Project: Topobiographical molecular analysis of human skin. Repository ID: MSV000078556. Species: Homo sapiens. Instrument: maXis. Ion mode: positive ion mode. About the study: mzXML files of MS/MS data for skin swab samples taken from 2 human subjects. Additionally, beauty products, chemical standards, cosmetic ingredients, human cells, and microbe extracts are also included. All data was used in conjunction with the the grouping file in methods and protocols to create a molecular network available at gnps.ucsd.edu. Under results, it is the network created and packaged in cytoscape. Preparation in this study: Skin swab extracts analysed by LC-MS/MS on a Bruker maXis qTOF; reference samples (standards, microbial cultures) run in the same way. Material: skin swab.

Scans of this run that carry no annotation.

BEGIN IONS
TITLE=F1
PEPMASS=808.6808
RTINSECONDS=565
115.1112 14
117.0891 8
173.1530 34
175.1389 7
185.1356 8
212.1746 7
214.1479 11
231.1964 11
233.1730 13
243.1775 11
269.7169 20
270.2201 11
272.1949 7
283.2607 78
284.2659 37
289.2385 10
298.7364 10
347.2810 8
365.1354 10
795.4122 7
802.1007 7
808.6854 100
END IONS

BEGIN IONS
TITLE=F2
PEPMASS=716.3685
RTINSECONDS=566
105.0313 40
106.0345 9
111.0453 16
177.0900 100
178.0916 17
199.1266 6
231.1833 8
279.2266 9
281.2410 10
283.2608 13
309.2732 8
377.1942 84
475.9140 6
505.2449 6
506.2504 8
577.2984 7
578.3051 8
713.3689 28
713.5385 9
714.3687 13
714.5486 9
716.3629 35
END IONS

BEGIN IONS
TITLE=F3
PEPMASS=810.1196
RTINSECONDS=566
115.1103 16
117.0903 10
173.1530 34
174.1558 7
175.1307 7
177.0887 6
201.1084 9
231.1944 9
233.1743 11
281.2439 6
283.2613 92
284.2671 20
285.2691 6
291.2121 7
307.2607 7
377.1927 15
387.2724 6
401.2121 5
407.3097 6
717.5027 6
807.5970 9
810.1163 100
END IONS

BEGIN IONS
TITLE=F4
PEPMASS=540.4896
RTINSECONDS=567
99.0436 8
129.0511 10
133.0995 12
175.1109 19
193.1204 22
211.1314 100
212.1327 25
233.2244 6
236.2383 7
238.2493 7
250.2516 55
251.2555 11
272.2551 7
476.4733 7
492.4754 15
494.4763 7
504.4772 44
505.4811 18
522.4863 99
523.4894 44
524.4940 7
538.4333 8
END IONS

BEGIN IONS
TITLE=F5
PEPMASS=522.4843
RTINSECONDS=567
105.0709 24
107.0838 18
107.9641 17
135.0811 16
141.1652 15
145.1017 17
185.1340 17
239.1403 23
250.2506 94
251.2607 33
269.2803 17
278.2795 23
300.2842 17
337.1049 17
379.2962 22
492.4762 37
493.4625 17
504.4762 39
505.4798 33
519.4122 28
520.3927 26
522.4872 100
END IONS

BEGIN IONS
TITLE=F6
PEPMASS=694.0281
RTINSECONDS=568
115.0765 10
117.0892 11
151.1092 15
173.1517 11
231.2043 12
251.1913 10
255.2297 27
283.1615 9
283.2617 27
291.1949 9
298.7272 10
309.2754 22
377.2015 9
445.3109 9
525.3842 10
659.4797 10
685.5084 12
690.5210 16
691.0224 15
691.5141 16
692.5142 19
694.0303 100
END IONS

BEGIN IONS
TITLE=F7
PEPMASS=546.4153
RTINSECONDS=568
100.1273 23
121.1016 23
159.1113 18
213.1341 39
222.1617 23
225.1797 20
233.1126 28
247.1508 18
252.0982 18
262.1399 18
281.1324 20
306.2653 18
313.2389 23
338.1094 19
417.3074 20
513.3998 19
543.3879 23
543.4277 18
543.5344 19
544.2901 35
544.3959 37
546.4180 100
END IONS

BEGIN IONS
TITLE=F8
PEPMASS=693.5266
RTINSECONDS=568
115.1102 6
117.0873 5
173.1519 21
233.1734 7
255.2293 20
267.1613 6
269.7264 4
283.2625 7
297.2772 4
309.2789 8
327.7563 6
336.7727 5
381.2560 5
685.0084 9
685.5234 4
686.0056 5
688.5044 5
689.8009 5
690.5938 6
691.5204 12
691.5942 4
693.5278 100
END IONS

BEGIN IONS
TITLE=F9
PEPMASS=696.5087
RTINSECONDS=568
115.1127 9
173.1526 15
177.0885 9
231.1968 11
233.1779 8
281.2487 9
283.2606 8
309.2796 17
310.2836 9
377.1938 7
473.1266 8
562.4659 13
685.0204 10
685.5008 15
686.0083 11
687.4842 8
693.5295 100
693.8716 8
694.0316 86
694.1837 8
694.5326 38
696.5139 64
END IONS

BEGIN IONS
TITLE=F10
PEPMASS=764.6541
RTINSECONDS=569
97.1007 7
111.1164 8
133.0989 13
163.1543 7
173.1537 7
177.1346 7
281.2457 11
283.2610 83
284.2644 17
291.2254 7
305.1806 9
323.2867 12
341.3379 8
367.2040 12
371.2524 8
414.8093 8
457.2930 7
746.3647 9
761.5565 11
762.5797 9
762.6400 15
764.6573 100
END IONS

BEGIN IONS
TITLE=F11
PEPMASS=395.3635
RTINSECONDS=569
105.0659 7
107.0837 11
117.0730 8
119.0836 7
120.0871 7
145.1021 13
147.1132 10
151.0945 8
159.1198 14
177.0922 10
189.1752 7
195.1228 12
217.0587 7
249.2713 7
255.2065 10
255.2456 7
275.2767 11
315.2974 9
327.2993 7
377.3289 10
378.3289 8
395.3634 100
END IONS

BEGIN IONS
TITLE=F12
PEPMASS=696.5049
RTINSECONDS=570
115.1110 18
117.0888 9
151.1080 5
173.1513 17
175.1317 8
177.0898 5
231.1937 7
255.2287 4
256.2313 6
283.2635 5
309.2776 9
310.3037 4
685.0167 12
685.5154 10
686.0281 6
686.5060 4
687.4841 5
693.5312 100
694.0339 83
694.5334 34
694.6077 6
696.5093 83
END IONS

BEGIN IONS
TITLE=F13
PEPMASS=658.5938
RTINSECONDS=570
129.0903 9
179.1449 8
245.1171 8
255.2290 17
283.2578 18
285.2744 8
299.2084 8
307.2614 13
308.2586 12
309.2760 100
310.2764 29
310.3286 9
318.1915 9
331.2208 9
377.2138 8
459.3592 15
641.5753 11
655.4242 9
655.4659 11
656.4685 11
656.5751 9
658.5999 54
END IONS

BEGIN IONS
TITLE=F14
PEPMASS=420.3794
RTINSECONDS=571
91.0905 11
111.0797 18
122.0939 9
129.0962 11
135.1424 10
135.1609 9
145.0447 10
156.1855 9
163.1831 9
171.1924 21
180.1944 9
188.2038 12
201.1771 18
311.2473 11
312.2795 10
337.2080 11
398.8451 10
401.3410 100
402.3399 16
403.4890 10
404.4801 12
418.3210 18
END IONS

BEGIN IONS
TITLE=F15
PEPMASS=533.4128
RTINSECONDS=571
96.1171 45
99.0121 43
108.0003 50
119.1197 100
175.1848 48
177.1459 45
179.2028 55
182.0892 45
189.0668 45
191.1698 52
223.2678 43
243.2867 48
245.2259 61
251.1244 50
261.2932 55
283.0317 45
309.2649 48
365.2497 48
467.4481 50
530.5720 45
531.5439 45
531.5984 55
END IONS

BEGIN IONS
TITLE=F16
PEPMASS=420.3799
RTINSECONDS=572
101.0866 10
105.0655 9
106.0953 8
107.1198 11
108.1120 9
109.1213 8
133.1228 9
149.0704 14
171.1883 17
173.2035 8
177.1353 8
177.1724 10
206.2190 14
268.9341 10
290.3311 8
337.2088 21
338.2140 10
365.2552 9
401.3426 100
402.3490 37
403.3493 10
418.3222 48
END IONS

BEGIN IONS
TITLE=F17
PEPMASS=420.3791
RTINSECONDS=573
107.0695 4
109.0681 5
139.1295 4
195.1210 8
199.1436 4
201.1055 9
219.1143 4
251.0453 13
252.2722 4
264.2651 7
271.2571 4
337.1024 5
338.1026 5
390.3703 33
391.3827 8
392.3731 6
401.2140 57
401.2684 5
402.2180 13
417.1846 14
418.1887 11
420.3826 100
END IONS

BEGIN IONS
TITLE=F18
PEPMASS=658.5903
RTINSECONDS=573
107.0844 8
109.0120 7
123.1164 6
177.1164 7
237.1310 7
278.7245 7
307.2671 7
309.2756 100
310.2791 29
311.2910 18
327.2369 8
355.2818 7
365.1262 8
459.3708 13
460.3595 11
556.3707 7
641.5721 14
642.5715 14
655.4527 8
656.4743 13
657.0106 8
658.5960 53
END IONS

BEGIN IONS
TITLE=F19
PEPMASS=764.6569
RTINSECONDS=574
109.1337 6
133.1252 4
137.1775 4
175.1965 5
203.2289 4
214.2252 12
243.2448 5
283.3520 100
284.3560 14
307.3526 7
309.3745 4
327.8571 5
328.3973 5
337.2072 6
367.3388 5
463.4560 5
554.5878 5
565.6019 7
618.4941 5
727.8271 6
761.8186 9
762.8861 14
END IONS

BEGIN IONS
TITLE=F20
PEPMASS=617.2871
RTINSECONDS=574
105.0632 17
112.0804 25
159.1645 20
165.1783 17
177.1444 61
215.2042 17
243.2561 17
251.7460 22
279.3131 18
309.3721 100
310.3739 22
311.3871 24
317.2649 20
329.3173 18
351.3685 21
365.2411 18
377.3115 25
412.4926 23
601.5117 55
602.5245 31
614.6808 25
615.6535 49
END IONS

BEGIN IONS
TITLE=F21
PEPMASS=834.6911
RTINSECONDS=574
91.0869 6
109.1380 7
116.1180 6
117.1294 7
147.1624 7
149.1374 6
159.1620 6
173.2010 6
201.1479 6
245.3073 7
250.2779 6
269.3356 7
307.3637 12
309.3773 100
310.3802 25
311.3834 13
398.3931 6
669.6710 7
701.6599 6
769.7677 6
831.8591 8
832.9548 18
END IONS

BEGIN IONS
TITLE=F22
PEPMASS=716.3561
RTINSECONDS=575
101.0887 5
105.0660 29
115.0918 5
123.0833 8
177.1457 100
178.1494 18
283.3533 16
309.3702 8
310.3764 5
377.3152 57
378.3152 27
379.3154 6
422.4769 6
577.4865 15
580.4842 5
699.5513 9
700.5684 7
713.5911 18
713.6993 8
713.7691 10
714.6034 12
714.7686 8
END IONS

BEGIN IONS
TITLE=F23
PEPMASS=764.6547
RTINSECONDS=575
111.1111 46
121.1413 48
133.1696 60
177.1911 48
240.8451 56
254.1094 48
272.0190 48
277.0706 52
283.3480 54
492.6872 60
593.8462 50
619.2292 52
657.9022 48
728.0551 85
729.0535 69
745.0102 48
746.0452 50
748.0596 67
755.4889 50
761.1298 77
763.0566 65
763.1428 100
END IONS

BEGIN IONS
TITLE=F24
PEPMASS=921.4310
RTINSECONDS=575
123.1547 47
177.2000 51
201.2482 47
221.2602 47
345.3397 63
365.3613 45
377.4329 100
378.4416 63
380.4499 51
545.5365 45
545.5855 51
546.5868 49
578.6761 57
599.6531 57
671.0930 53
792.5131 51
803.0062 55
917.0574 55
918.0637 65
918.7665 63
919.0649 73
919.3433 88
END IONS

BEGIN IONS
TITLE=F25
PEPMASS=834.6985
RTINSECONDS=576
95.1091 62
189.2446 60
240.8510 52
273.8425 50
277.2859 52
287.3370 64
307.3551 55
395.4719 50
406.0502 57
563.7181 55
602.8343 52
831.1318 55
831.2714 62
832.1349 55
833.1261 100
END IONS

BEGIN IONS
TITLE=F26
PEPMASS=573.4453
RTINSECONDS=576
109.1400 50
147.1262 53
154.1323 50
163.1578 66
191.1260 63
193.1933 53
221.2180 50
261.1925 47
261.2302 100
267.3030 50
270.3285 50
283.3510 39
303.2867 50
304.2605 58
326.3716 53
415.4679 61
468.4810 50
537.6121 42
558.6879 53
570.6377 45
571.6006 47
571.6515 79
END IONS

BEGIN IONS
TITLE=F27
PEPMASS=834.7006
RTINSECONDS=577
137.1495 6
179.1616 7
199.1701 6
215.2012 7
231.2787 6
241.2999 7
243.2512 7
293.2898 7
307.3614 14
308.3602 9
309.3758 100
310.3802 22
474.5216 7
520.8754 8
545.5518 6
781.8080 7
818.9496 8
821.7877 7
830.9144 10
831.8523 16
831.9172 7
832.9434 19
END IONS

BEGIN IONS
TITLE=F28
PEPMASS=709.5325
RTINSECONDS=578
133.1274 6
273.2575 3
283.3535 4
309.3738 42
310.3753 11
311.3798 4
312.3818 3
335.3996 3
365.2510 100
366.2542 26
367.2573 6
377.3352 3
401.3617 3
473.4119 4
673.5889 4
692.8740 3
706.7018 4
706.7822 5
706.7992 4
707.4857 3
707.7104 4
707.7994 15
END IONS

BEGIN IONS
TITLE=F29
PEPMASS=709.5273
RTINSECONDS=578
97.1232 2
120.1321 2
139.1566 2
189.2418 2
201.2386 5
240.8420 2
243.2684 3
273.3391 3
365.3643 100
366.3693 34
367.3722 5
368.3655 3
401.4763 3
505.6974 2
676.0764 3
695.1327 2
705.9407 3
706.9112 6
706.9774 6
707.0559 3
707.9082 3
708.0230 21
END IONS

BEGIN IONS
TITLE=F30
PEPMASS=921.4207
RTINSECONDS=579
105.0982 29
111.1138 18
123.1188 22
177.2029 100
178.2029 38
248.0865 24
250.0896 18
322.1332 42
340.1563 19
345.3574 21
423.4673 18
545.5789 25
546.5807 20
566.3253 36
599.6676 38
658.3956 21
678.4047 79
790.4917 36
799.8975 25
800.8910 21
918.0564 20
919.0624 36
END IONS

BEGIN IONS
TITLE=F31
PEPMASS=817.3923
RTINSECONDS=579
101.1200 39
105.0986 23
162.1670 26
177.1996 100
183.2171 25
201.2418 54
203.2365 25
255.3092 26
345.3468 29
365.3641 49
377.4314 29
399.4257 25
423.4631 33
441.4875 57
495.5740 40
507.7433 24
545.5854 58
599.6604 67
813.9651 37
814.1589 47
814.9876 36
815.1577 65
END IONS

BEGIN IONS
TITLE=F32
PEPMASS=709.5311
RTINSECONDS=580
93.1276 2
133.1690 3
177.2232 3
243.2539 4
244.2521 3
359.4361 3
365.3648 100
366.3692 30
366.4301 3
367.3726 5
370.1399 2
399.4784 2
401.4707 4
691.8317 3
691.9890 2
693.0996 2
706.9929 4
707.0514 5
707.7546 3
707.9305 3
708.0262 13
END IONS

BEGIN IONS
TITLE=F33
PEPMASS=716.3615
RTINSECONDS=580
105.0987 34
106.1029 6
123.1189 7
177.2018 100
178.2038 19
183.2151 6
251.8161 5
377.4322 70
378.4362 7
505.5715 7
577.6605 19
578.6676 10
630.9412 5
684.0172 6
699.7793 5
712.7935 6
712.9661 12
713.4691 5
713.8245 17
713.9702 7
714.1268 5
714.8369 8
END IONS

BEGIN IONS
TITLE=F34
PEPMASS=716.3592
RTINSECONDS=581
105.0656 22
106.0698 4
111.0761 3
173.2062 8
177.1461 100
178.1493 18
269.8002 6
283.3513 19
307.3611 6
309.3737 6
377.3134 58
378.3179 14
379.3191 4
505.4052 7
577.4822 11
578.4890 8
699.5544 4
712.7338 3
713.5955 19
713.7403 5
714.5976 7
714.7327 5
END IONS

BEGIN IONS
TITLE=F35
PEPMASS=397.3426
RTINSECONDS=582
95.1138 98
105.0679 50
107.0852 64
107.9983 55
111.0742 50
119.1262 67
133.1388 52
139.1172 48
157.1445 100
177.1453 50
178.1450 50
189.2119 52
195.1843 55
198.2002 48
215.1952 48
228.2575 57
233.2899 52
255.1297 50
257.2080 57
313.3841 52
337.2119 50
352.4164 52
END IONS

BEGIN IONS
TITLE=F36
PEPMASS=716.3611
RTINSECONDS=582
95.1138 6
101.0886 6
105.0658 39
123.0814 17
177.1450 100
178.1491 21
283.3504 24
284.3514 8
295.2408 6
307.3643 8
377.3124 39
378.3173 13
501.5406 7
505.4052 11
506.3911 8
577.4858 22
578.4855 6
712.7565 6
713.5959 22
713.7579 11
714.6057 9
714.7684 9
END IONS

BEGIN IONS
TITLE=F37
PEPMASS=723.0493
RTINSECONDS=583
105.0976 13
177.2005 17
269.8867 11
345.3439 10
378.4396 11
381.3419 12
599.6666 36
600.6646 14
642.8741 10
714.4754 17
714.9850 24
715.4947 12
720.3386 17
720.4579 19
720.9559 16
721.0886 100
END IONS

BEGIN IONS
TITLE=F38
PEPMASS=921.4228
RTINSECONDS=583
105.0983 20
177.2013 100
178.2064 30
251.0713 20
292.1290 18
322.1297 33
330.1867 16
342.1525 26
345.3525 18
423.4645 17
454.2344 31
544.3042 24
545.5776 22
566.3211 49
599.6618 34
658.3884 23
678.4045 61
790.4882 57
799.8912 22
800.8888 17
918.0558 18
919.1004 18
END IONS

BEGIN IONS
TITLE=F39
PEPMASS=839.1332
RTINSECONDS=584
95.1110 37
98.1312 39
115.1452 37
178.2281 31
216.2596 35
313.3074 29
313.3849 31
569.2846 36
728.4681 33
800.7420 37
830.6394 44
835.1118 33
835.2094 36
836.0742 65
836.2234 100
837.0922 59
837.1621 65
837.2386 48
END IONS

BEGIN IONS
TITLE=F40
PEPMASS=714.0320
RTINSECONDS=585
105.0659 18
115.1463 12
117.1284 12
173.2084 11
174.2089 9
177.1447 91
178.1517 8
201.1726 12
231.2658 18
240.7736 12
241.2782 9
255.2399 14
298.8322 11
307.8401 10
323.3544 9
377.3144 100
378.3142 19
403.3713 10
501.5437 8
505.4044 9
699.5659 11
710.8486 8
END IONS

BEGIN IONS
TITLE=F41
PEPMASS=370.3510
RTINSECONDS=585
94.1023 22
95.1132 26
104.1017 24
105.1048 22
107.1157 23
109.1357 51
119.1211 45
135.1599 47
136.1638 23
147.1618 100
161.1802 33
185.1882 22
203.2448 33
215.2511 62
241.2665 23
244.2885 24
259.3259 54
267.2444 32
281.3418 22
288.3579 43
301.2987 25
313.3912 23
END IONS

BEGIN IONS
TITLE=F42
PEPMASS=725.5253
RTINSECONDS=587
115.1473 9
117.1274 7
173.2075 15
174.2101 7
175.1834 3
177.1472 5
231.2700 3
233.2530 4
284.3501 7
337.2114 4
405.4386 4
600.4728 4
714.2675 6
714.7667 6
721.5457 24
721.8713 5
722.5517 88
722.7811 100
722.8749 5
723.2808 81
723.5541 37
723.7856 38
END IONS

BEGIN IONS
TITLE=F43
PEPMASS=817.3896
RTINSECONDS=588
105.1012 31
123.1210 18
177.1994 100
178.2027 24
201.2406 51
240.8533 33
301.8985 18
378.4327 17
441.4862 59
495.5627 29
519.6841 22
545.5898 41
546.5845 18
577.6622 22
599.6630 39
696.7985 17
745.7985 20
799.9208 27
801.9379 22
802.9264 21
814.1187 18
815.1198 41
END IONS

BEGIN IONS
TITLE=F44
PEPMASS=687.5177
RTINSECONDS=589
133.1680 55
144.1699 39
401.4789 93
402.4792 47
563.8643 34
617.6901 32
618.6829 39
667.9623 42
676.9325 32
679.9318 36
684.9315 32
685.0255 50
685.4400 38
685.8249 55
685.9337 100
685.9847 54
END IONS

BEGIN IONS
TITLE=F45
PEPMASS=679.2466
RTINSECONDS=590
101.0906 3
121.1335 3
175.1866 4
244.7469 4
255.3204 4
283.3515 28
284.3543 8
291.3009 4
297.2583 4
327.8569 3
337.2095 58
338.2153 10
341.3674 4
361.3464 3
364.3644 4
365.2501 100
366.2543 29
367.2602 8
543.8926 3
659.7791 4
676.8211 7
677.7058 7
END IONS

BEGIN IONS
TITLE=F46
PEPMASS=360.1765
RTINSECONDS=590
105.0652 31
106.0676 3
107.0676 1
109.1338 1
147.1864 2
163.0488 1
163.1256 100
163.1865 1
164.1285 14
165.1299 1
186.9512 1
218.1662 1
221.1831 1
227.0225 2
275.2646 2
308.3287 1
END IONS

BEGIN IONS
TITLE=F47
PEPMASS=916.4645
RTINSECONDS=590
105.0670 29
111.0780 13
123.0792 9
177.1450 100
178.1471 14
201.1755 15
322.0253 9
377.3140 29
378.3204 13
399.2994 9
423.3295 9
501.4457 8
545.4095 11
566.1370 11
577.4776 19
578.4811 11
599.4745 18
658.1794 10
678.1925 11
913.7628 14
913.9415 10
914.7866 14
END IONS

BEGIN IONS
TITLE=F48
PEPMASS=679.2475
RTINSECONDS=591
141.1138 3
164.0725 3
177.0898 4
229.1383 3
231.1954 4
243.2068 3
283.2616 20
284.2658 4
298.7413 3
328.8842 3
337.1042 62
338.1056 24
365.1340 100
365.7836 3
366.1385 21
367.1414 7
561.4185 3
660.5901 3
663.4688 4
676.6072 12
677.5410 4
677.6145 9
END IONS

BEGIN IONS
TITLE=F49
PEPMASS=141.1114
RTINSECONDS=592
98.0691 3
100.1095 3
112.0861 37
113.0914 6
115.9612 3
116.9825 3
141.1122 100
END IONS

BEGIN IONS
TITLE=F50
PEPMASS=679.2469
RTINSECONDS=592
101.0946 2
115.1128 2
119.0799 2
141.1157 2
177.1109 2
226.9495 2
231.1984 3
244.2124 2
267.1539 2
283.2625 4
284.2633 3
309.2640 3
337.1031 53
338.1062 9
339.1110 4
365.1331 100
365.7835 2
366.1383 19
367.1359 9
452.3452 2
659.5801 2
676.5948 4
END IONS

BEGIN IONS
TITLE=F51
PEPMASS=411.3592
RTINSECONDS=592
95.0830 6
105.0293 7
105.0710 5
107.0891 7
110.1045 5
129.0633 6
143.0828 5
145.0970 6
155.0895 6
173.0989 5
177.0907 19
186.0233 5
190.1294 5
201.1030 8
252.0510 10
273.0340 6
273.1705 7
275.2704 5
277.1399 5
296.0360 5
408.4405 5
411.3604 100
END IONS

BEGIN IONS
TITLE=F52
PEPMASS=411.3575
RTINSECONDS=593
120.0843 4
123.0771 7
123.1163 4
135.0049 4
135.1158 4
143.0829 5
145.0658 4
175.1081 4
177.0910 16
178.0934 4
184.8833 4
205.1927 5
215.9472 4
228.1581 4
251.0415 8
252.0446 4
325.2991 4
377.2000 5
378.3462 4
395.2251 5
401.1522 5
411.3599 100
END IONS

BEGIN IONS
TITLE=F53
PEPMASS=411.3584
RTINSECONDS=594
105.0334 7
123.0383 8
123.1111 6
126.9713 7
133.1002 5
153.0093 6
157.0974 6
161.0954 9
171.0386 6
177.0904 22
193.1956 6
201.1178 8
235.0200 6
246.8822 5
250.8277 5
273.1725 6
283.1831 5
285.1470 5
313.2003 6
343.1108 5
351.8422 6
411.3610 100
END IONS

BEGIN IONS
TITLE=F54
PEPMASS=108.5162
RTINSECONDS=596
89.0093 38
90.0071 53
90.8987 43
91.0048 47
98.0148 98
99.0101 96
100.0113 100
101.0166 43
END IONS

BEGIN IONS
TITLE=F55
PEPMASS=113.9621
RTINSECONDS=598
93.9299 5
95.9328 7
97.9625 5
101.0067 6
103.0086 6
108.9664 5
110.9720 6
111.9680 7
113.9622 100
END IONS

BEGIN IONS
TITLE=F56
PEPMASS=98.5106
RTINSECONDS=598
89.5062 48
90.0079 13
90.5105 6
91.5025 6
96.5120 6
98.5109 100
END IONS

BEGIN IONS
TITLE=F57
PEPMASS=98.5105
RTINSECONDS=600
83.0429 31
90.0064 100
91.0048 40
END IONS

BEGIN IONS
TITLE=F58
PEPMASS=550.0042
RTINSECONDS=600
113.9638 10
115.9583 41
140.0760 10
175.1110 10
337.1029 15
338.1002 15
490.2111 10
506.8350 13
508.9834 22
509.4882 18
525.9861 11
526.4896 20
526.9890 100
527.4913 80
527.9963 13
537.4926 14
537.9948 15
538.4989 100
539.0042 26
539.5012 39
545.9541 12
550.0020 13
END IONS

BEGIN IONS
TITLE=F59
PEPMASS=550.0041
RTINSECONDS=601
115.9597 29
337.1013 14
459.7903 10
471.8348 10
508.9809 12
509.9855 18
517.9819 14
518.0573 12
526.9842 73
527.4915 44
527.9916 11
528.9874 13
529.4920 15
530.0184 10
531.2406 10
537.4811 11
538.4932 100
538.9970 27
539.4977 29
539.9962 10
540.4990 18
548.4752 10
END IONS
